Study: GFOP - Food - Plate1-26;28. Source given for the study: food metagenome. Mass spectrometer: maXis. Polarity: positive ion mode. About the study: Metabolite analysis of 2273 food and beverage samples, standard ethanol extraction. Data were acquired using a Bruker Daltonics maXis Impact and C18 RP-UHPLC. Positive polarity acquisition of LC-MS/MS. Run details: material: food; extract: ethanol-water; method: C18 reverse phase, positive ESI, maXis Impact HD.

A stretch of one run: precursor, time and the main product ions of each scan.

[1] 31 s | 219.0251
160.0365 ... 5%; 148.0602 ... 100%; 144.1000 ... 9%; 136.0563 ... 9%
121.0504 ... 5%; 119.0339 ... 19%; 104.1054 ... 39%

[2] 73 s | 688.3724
688.3747 ... 100%; 604.3245 ... 7%; 603.3177 ... 11%

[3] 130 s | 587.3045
456.2093 ... 15%; 402.2438 ... 22%; 401.2386 ... 100%; 271.1454 ... 13%
270.1431 ... 70%; 242.1490 ... 34%; 231.1694 ... 12%; 171.0750 ... 80%
159.0758 ... 10%; 143.0803 ... 17%

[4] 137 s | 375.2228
359.1363 ... 5%; 244.0889 ... 12%; 243.0862 ... 100%; 216.0759 ... 9%
200.0824 ... 6%; 198.0657 ... 4%; 172.0846 ... 13%; 159.1128 ... 6%
143.1160 ... 6%; 86.0943 ... 3%

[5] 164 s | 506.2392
447.1623 ... 9%; 222.0851 ... 11%; 221.0800 ... 100%; 206.0607 ... 4%
177.0481 ... 5%; 171.0736 ... 3%

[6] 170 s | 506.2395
506.2408 ... 5%; 447.1733 ... 5%; 222.0801 ... 11%; 221.0791 ... 100%
177.0555 ... 12%; 171.0753 ... 7%; 155.0794 ... 4%; 145.0303 ... 5%
120.0804 ... 3%

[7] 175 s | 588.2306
588.2292 ... 60%; 382.1729 ... 8%; 221.1201 ... 14%; 220.1181 ... 100%
207.0633 ... 6%; 203.1112 ... 6%; 202.1075 ... 39%; 160.0607 ... 14%

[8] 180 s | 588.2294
588.2305 ... 59%; 382.1716 ... 7%; 221.1214 ... 10%; 220.1182 ... 100%
207.0651 ... 6%; 203.1118 ... 5%; 202.1078 ... 41%; 160.0605 ... 15%

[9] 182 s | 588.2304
588.2314 ... 72%; 382.1745 ... 5%; 221.1215 ... 16%; 220.1185 ... 100%
207.0661 ... 8%; 203.1115 ... 6%; 202.1074 ... 41%; 160.0607 ... 15%

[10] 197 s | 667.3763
667.3774 ... 100%; 622.0270 ... 60%; 511.2852 ... 51%; 382.2084 ... 33%
354.2135 ... 30%; 343.1989 ... 52%; 286.1734 ... 57%; 183.1464 ... 30%
155.0816 ... 50%; 127.0854 ... 28%

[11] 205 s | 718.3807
718.3811 ... 100%; 636.8540 ... 13%; 587.8171 ... 11%; 587.3168 ... 15%
302.0999 ... 8%; 263.1370 ... 14%; 236.1458 ... 10%; 235.1427 ... 59%
171.0756 ... 13%; 136.0744 ... 74%

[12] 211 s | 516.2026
516.2027 ... 100%; 221.1184 ... 4%; 220.1153 ... 34%; 202.1054 ... 13%
160.0580 ... 3%; 153.0507 ... 2%; 149.0608 ... 4%; 148.0584 ... 48%
136.0476 ... 2%; 135.0411 ... 23%

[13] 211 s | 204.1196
158.1152 ... 12%; 132.0985 ... 10%; 87.0964 ... 5%; 86.0947 ... 100%

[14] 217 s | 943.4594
943.4594 ... 76%; 940.4577 ... 88%; 940.1183 ... 82%; 939.7836 ... 57%
901.4447 ... 61%; 901.1075 ... 63%; 483.2551 ... 48%; 171.0747 ... 86%
155.0801 ... 100%; 127.0841 ... 49%

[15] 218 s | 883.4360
883.4367 ... 100%; 881.7766 ... 9%; 881.4410 ... 13%; 701.3223 ... 19%
497.2333 ... 8%; 396.1835 ... 16%; 383.1883 ... 8%; 171.0742 ... 10%
155.0792 ... 32%; 127.0848 ... 33%

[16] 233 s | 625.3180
623.0164 ... 26%; 622.0141 ... 100%; 558.0018 ... 4%; 539.9935 ... 11%
477.9767 ... 4%; 475.9808 ... 3%; 226.1123 ... 4%; 86.0941 ... 3%

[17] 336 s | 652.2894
368.1548 ... 23%; 367.1505 ... 100%; 308.1252 ... 11%

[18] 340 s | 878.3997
326.1355 ... 11%; 309.1281 ... 19%; 308.1248 ... 100%

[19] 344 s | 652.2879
388.1068 ... 9%; 370.0946 ... 5%; 369.1539 ... 3%; 368.1561 ... 21%
367.1508 ... 100%; 309.1307 ... 8%; 308.1252 ... 31%; 186.0631 ... 6%

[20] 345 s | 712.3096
429.1778 ... 4%; 428.1758 ... 24%; 427.1722 ... 100%; 308.1251 ... 7%
217.0793 ... 4%; 216.0747 ... 20%

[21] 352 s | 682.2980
399.1663 ... 3%; 398.1637 ... 24%; 397.1613 ... 100%; 308.1239 ... 5%
216.0739 ... 14%

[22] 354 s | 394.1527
216.0743 ... 59%; 201.0513 ... 7%; 194.0881 ... 12%; 193.0844 ... 100%
165.0894 ... 20%; 161.0588 ... 6%; 150.0665 ... 9%; 133.0633 ... 17%
118.0398 ... 7%; 105.0682 ... 5%

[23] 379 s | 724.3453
413.1832 ... 3%; 412.1798 ... 25%; 411.1769 ... 100%; 337.1588 ... 7%
336.1560 ... 28%; 334.1399 ... 13%; 186.0635 ... 7%

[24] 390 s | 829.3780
443.1948 ... 3%; 442.1914 ... 20%; 441.1880 ... 80%; 413.1842 ... 4%
412.1812 ... 25%; 411.1775 ... 100%; 217.0803 ... 5%; 216.0742 ... 18%
193.0850 ... 4%

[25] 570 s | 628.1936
371.0978 ... 17%; 359.0298 ... 21%; 357.0679 ... 19%; 356.0692 ... 30%
355.0688 ... 100%; 300.0593 ... 15%; 299.0610 ... 46%; 285.0079 ... 36%
225.0412 ... 27%; 223.0614 ... 65%

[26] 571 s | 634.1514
634.1488 ... 100%; 358.0667 ... 12%; 301.0643 ... 9%; 225.0498 ... 9%

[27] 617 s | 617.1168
617.1194 ... 78%; 558.0182 ... 37%; 540.0051 ... 100%; 477.9854 ... 30%
475.9970 ... 24%; 455.9867 ... 18%; 415.9719 ... 14%; 413.9771 ... 16%
393.9731 ... 21%; 331.9553 ... 13%

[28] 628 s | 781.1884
781.1888 ... 100%; 361.0260 ... 9%; 359.0281 ... 9%; 357.0670 ... 16%
356.0717 ... 12%; 355.0685 ... 18%; 301.0582 ... 8%; 300.0592 ... 8%
299.0594 ... 12%; 285.0102 ... 8%

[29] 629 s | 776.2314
429.0869 ... 21%; 371.1014 ... 27%; 359.0280 ... 46%; 357.0648 ... 19%
356.0695 ... 43%; 355.0697 ... 100%; 300.0628 ... 26%; 299.0616 ... 54%
285.0061 ... 24%; 223.0619 ... 44%

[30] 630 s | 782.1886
782.1916 ... 100%; 358.0681 ... 10%; 357.0696 ... 9%; 356.0749 ... 12%
355.0678 ... 14%; 301.0620 ... 8%; 299.0535 ... 7%; 223.0594 ... 9%
184.0705 ... 15%
